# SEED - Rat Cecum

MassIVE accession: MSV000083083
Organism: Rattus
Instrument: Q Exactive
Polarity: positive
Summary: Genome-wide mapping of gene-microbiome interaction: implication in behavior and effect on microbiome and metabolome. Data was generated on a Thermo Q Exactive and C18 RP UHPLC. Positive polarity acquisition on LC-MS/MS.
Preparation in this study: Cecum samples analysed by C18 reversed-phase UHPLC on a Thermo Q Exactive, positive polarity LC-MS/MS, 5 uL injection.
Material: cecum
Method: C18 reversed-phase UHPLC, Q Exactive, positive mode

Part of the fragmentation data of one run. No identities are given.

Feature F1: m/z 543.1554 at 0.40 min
mz 159.0277 intens 100.00
mz 160.0312 intens 1.40
mz 174.0385 intens 10.06
mz 262.3051 intens 1.01
mz 275.0751 intens 13.82
mz 290.0861 intens 4.22
mz 291.0697 intens 15.95
mz 366.6920 intens 1.06

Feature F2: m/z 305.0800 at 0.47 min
mz 70.0655 intens 2.34
mz 87.0652 intens 1.63
mz 159.0278 intens 100.00
mz 173.0434 intens 37.99
mz 174.0387 intens 20.18
mz 188.0544 intens 17.87
mz 222.0473 intens 1.75
mz 305.0842 intens 18.32

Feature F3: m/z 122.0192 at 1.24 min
mz 60.9868 intens 0.89
mz 62.9294 intens 2.76
mz 72.9374 intens 3.70
mz 78.9969 intens 3.92
mz 80.9450 intens 1.15
mz 80.9928 intens 0.53
mz 84.9597 intens 2.12
mz 90.9476 intens 1.08
mz 97.0075 intens 20.85
mz 99.0033 intens 4.96
mz 100.0249 intens 0.60
mz 104.0086 intens 2.02
mz 107.0728 intens 0.64
mz 113.9637 intens 0.77
mz 116.9660 intens 3.75
mz 120.0235 intens 1.99
mz 122.0191 intens 100.00

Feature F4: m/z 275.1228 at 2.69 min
mz 62.9595 intens 3.01
mz 62.9820 intens 10.11
mz 136.1229 intens 3.77
mz 172.0372 intens 4.26
mz 239.8267 intens 3.77
mz 258.2034 intens 5.25
mz 275.1223 intens 100.00

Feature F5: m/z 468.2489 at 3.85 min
mz 77.9979 intens 4.65
mz 148.8686 intens 6.56
mz 192.1276 intens 6.06
mz 271.1437 intens 6.92
mz 285.1578 intens 11.15
mz 343.1655 intens 45.97
mz 344.1326 intens 8.65
mz 344.1729 intens 100.00
mz 345.1762 intens 20.96
mz 400.8990 intens 6.37
mz 468.2484 intens 34.47

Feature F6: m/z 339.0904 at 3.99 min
mz 62.9818 intens 2.43
mz 87.9771 intens 15.70
mz 90.9766 intens 100.00
mz 152.9641 intens 2.48
mz 156.8541 intens 2.44
mz 160.1125 intens 2.39
mz 238.0671 intens 2.28
mz 271.1027 intens 53.86
mz 293.0844 intens 10.19
mz 311.0940 intens 3.96

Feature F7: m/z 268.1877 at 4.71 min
mz 56.9651 intens 6.38
mz 162.8887 intens 6.05
mz 187.1072 intens 10.36
mz 215.1201 intens 21.25
mz 218.8236 intens 6.85
mz 224.1243 intens 30.71
mz 250.1769 intens 89.06
mz 253.1510 intens 6.80
mz 268.1876 intens 100.00

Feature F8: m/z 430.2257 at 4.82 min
mz 389.1996 intens 10.33
mz 407.2101 intens 57.57
mz 425.2203 intens 100.00
mz 426.2188 intens 15.84

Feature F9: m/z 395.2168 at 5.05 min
mz 54.9208 intens 1.89
mz 62.9821 intens 40.45
mz 80.0288 intens 2.08
mz 133.1021 intens 2.43
mz 139.8648 intens 2.47
mz 315.2364 intens 2.71
mz 337.4072 intens 2.28
mz 374.7826 intens 2.59
mz 395.2162 intens 100.00

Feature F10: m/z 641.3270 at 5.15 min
mz 77.9844 intens 1.26
mz 115.1090 intens 1.28
mz 131.0722 intens 1.22
mz 153.1671 intens 1.54
mz 202.0827 intens 1.95
mz 212.0653 intens 34.77
mz 224.0656 intens 100.00
mz 225.0688 intens 7.36
mz 315.1676 intens 21.34
mz 337.1494 intens 54.15
mz 338.1510 intens 5.72
mz 349.1499 intens 10.24
mz 521.3763 intens 1.62

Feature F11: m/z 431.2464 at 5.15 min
mz 90.9812 intens 22.75
mz 95.8589 intens 23.29
mz 413.2334 intens 100.00

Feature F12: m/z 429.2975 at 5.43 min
mz 63.9195 intens 4.83
mz 69.0701 intens 5.20
mz 75.0266 intens 9.26
mz 95.0853 intens 8.29
mz 107.0856 intens 7.26
mz 135.1160 intens 6.49
mz 161.1320 intens 8.65
mz 374.2527 intens 6.38
mz 375.0995 intens 6.96
mz 429.2954 intens 100.00

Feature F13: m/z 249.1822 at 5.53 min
mz 129.9273 intens 8.21
mz 151.1031 intens 7.46
mz 208.2249 intens 9.38
mz 212.1729 intens 8.69
mz 249.1827 intens 100.00

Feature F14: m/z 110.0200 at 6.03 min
mz 67.0545 intens 4.90
mz 72.9373 intens 5.23
mz 77.9988 intens 8.37
mz 81.0699 intens 1.17
mz 86.0064 intens 2.83
mz 87.0040 intens 100.00
mz 90.9476 intens 3.05
mz 96.0091 intens 12.89

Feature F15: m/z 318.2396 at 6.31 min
mz 67.0128 intens 5.85
mz 70.9004 intens 5.39
mz 73.9592 intens 6.25
mz 102.9685 intens 5.82
mz 111.8519 intens 6.85
mz 135.0777 intens 6.95
mz 281.2251 intens 14.97
mz 282.2290 intens 9.06
mz 318.2404 intens 100.00

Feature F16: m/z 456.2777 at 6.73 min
mz 80.9479 intens 100.00
mz 125.0400 intens 5.24
mz 415.2516 intens 34.74
mz 433.2625 intens 95.21
mz 434.2641 intens 9.01
mz 451.2723 intens 53.03
mz 452.2753 intens 7.79

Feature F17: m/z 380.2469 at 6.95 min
mz 64.9671 intens 4.15
mz 155.0806 intens 4.47
mz 321.2083 intens 49.12
mz 339.1815 intens 7.27
mz 339.2201 intens 100.00
mz 357.2303 intens 56.40

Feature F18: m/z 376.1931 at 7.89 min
mz 86.0366 intens 1.75
mz 87.8877 intens 1.72
mz 314.7500 intens 2.17
mz 331.1345 intens 2.77
mz 333.1503 intens 13.66
mz 334.1711 intens 2.75
mz 335.1668 intens 100.00
mz 336.1699 intens 11.93
mz 351.1562 intens 3.07

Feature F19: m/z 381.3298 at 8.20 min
mz 100.0167 intens 6.57
mz 104.0669 intens 7.48
mz 129.0477 intens 11.28
mz 145.0426 intens 12.93
mz 159.1636 intens 6.69
mz 285.2002 intens 6.76
mz 337.7964 intens 5.79
mz 363.3192 intens 8.03
mz 381.3295 intens 100.00

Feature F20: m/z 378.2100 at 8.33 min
mz 104.0645 intens 5.99
mz 119.8583 intens 5.95
mz 125.1410 intens 5.61
mz 146.9834 intens 6.26
mz 184.8888 intens 13.61
mz 202.1402 intens 6.49
mz 230.8988 intens 6.75
mz 333.1523 intens 11.65
mz 335.1668 intens 34.11
mz 337.1820 intens 100.00
mz 338.1845 intens 11.58
mz 355.1932 intens 64.45
mz 371.2862 intens 8.26

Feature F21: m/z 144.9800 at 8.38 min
mz 62.9294 intens 19.10
mz 103.9555 intens 12.78
mz 121.9661 intens 100.00
mz 122.9703 intens 1.29
mz 144.9821 intens 3.32

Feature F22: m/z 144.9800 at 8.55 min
mz 62.9294 intens 18.42
mz 103.9555 intens 13.28
mz 121.9660 intens 100.00
mz 122.9702 intens 1.37
mz 144.9820 intens 3.88

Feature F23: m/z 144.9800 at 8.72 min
mz 62.9294 intens 19.76
mz 103.9555 intens 12.76
mz 121.9661 intens 100.00
mz 122.9701 intens 1.19
mz 144.9821 intens 3.32

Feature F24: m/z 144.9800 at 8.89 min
mz 62.9295 intens 18.59
mz 103.9555 intens 12.62
mz 121.9661 intens 100.00
mz 122.9702 intens 1.42
mz 144.9821 intens 3.15

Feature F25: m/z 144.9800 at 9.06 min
mz 62.9294 intens 17.63
mz 103.9554 intens 12.37
mz 121.9660 intens 100.00
mz 122.9704 intens 1.10
mz 144.9819 intens 3.42

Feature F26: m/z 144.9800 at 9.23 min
mz 62.9294 intens 19.59
mz 103.9554 intens 12.56
mz 121.9660 intens 100.00
mz 122.9708 intens 1.38
mz 144.9819 intens 3.72

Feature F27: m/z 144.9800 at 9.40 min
mz 62.9294 intens 20.65
mz 103.9554 intens 11.65
mz 121.9661 intens 100.00
mz 144.9820 intens 3.64

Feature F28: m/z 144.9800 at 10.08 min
mz 62.9294 intens 19.79
mz 103.9555 intens 13.81
mz 120.9650 intens 1.28
mz 121.9660 intens 100.00
mz 144.9824 intens 2.76

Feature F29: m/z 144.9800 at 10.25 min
mz 62.9294 intens 19.04
mz 80.9398 intens 1.07
mz 103.9555 intens 11.79
mz 121.9661 intens 100.00
mz 122.9694 intens 1.12
mz 144.9821 intens 3.38

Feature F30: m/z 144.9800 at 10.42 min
mz 62.9294 intens 21.36
mz 103.9555 intens 13.70
mz 121.9660 intens 100.00
mz 122.9697 intens 1.34
mz 144.9821 intens 3.91

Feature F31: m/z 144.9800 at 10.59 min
mz 62.9294 intens 21.28
mz 103.9555 intens 11.99
mz 121.9660 intens 100.00
mz 122.9694 intens 1.27
mz 144.9822 intens 3.78

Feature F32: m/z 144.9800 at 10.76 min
mz 62.9294 intens 20.61
mz 103.9555 intens 12.71
mz 121.9660 intens 100.00
mz 122.9695 intens 1.60
mz 144.9820 intens 3.83

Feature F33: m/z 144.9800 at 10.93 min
mz 62.9294 intens 19.73
mz 103.9554 intens 11.07
mz 121.9660 intens 100.00
mz 122.9698 intens 1.37
mz 144.9819 intens 3.51

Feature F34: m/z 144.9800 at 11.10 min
mz 62.9294 intens 18.30
mz 103.9554 intens 11.22
mz 121.9660 intens 100.00
mz 122.9702 intens 1.21
mz 144.9819 intens 3.89

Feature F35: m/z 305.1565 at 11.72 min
mz 87.9769 intens 10.44
mz 215.0968 intens 7.15
mz 272.7161 intens 6.93
mz 305.1564 intens 100.00

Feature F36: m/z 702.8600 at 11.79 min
mz 90.9765 intens 70.21
mz 140.9871 intens 1.33
mz 158.9640 intens 64.65
mz 219.1048 intens 1.49
mz 226.9514 intens 100.00
mz 294.9388 intens 5.32
mz 334.9005 intens 1.49
mz 362.9274 intens 8.15
mz 365.6973 intens 1.47
mz 368.4514 intens 1.45
mz 379.3672 intens 1.60
mz 430.9125 intens 2.11

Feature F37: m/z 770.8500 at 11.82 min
mz 63.0060 intens 1.66
mz 81.0225 intens 1.86
mz 90.9765 intens 45.39
mz 158.9640 intens 55.47
mz 197.8617 intens 2.13
mz 226.9513 intens 100.00
mz 294.9382 intens 3.36
mz 314.2856 intens 2.40
mz 362.9257 intens 9.39
mz 430.9148 intens 3.63
mz 439.3023 intens 2.69

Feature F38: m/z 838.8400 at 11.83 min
mz 90.9764 intens 40.19
mz 158.9638 intens 53.42
mz 159.1176 intens 3.35
mz 226.9516 intens 100.00
mz 362.9248 intens 14.81
mz 381.0683 intens 3.53
mz 539.6583 intens 4.04
mz 551.4611 intens 3.29
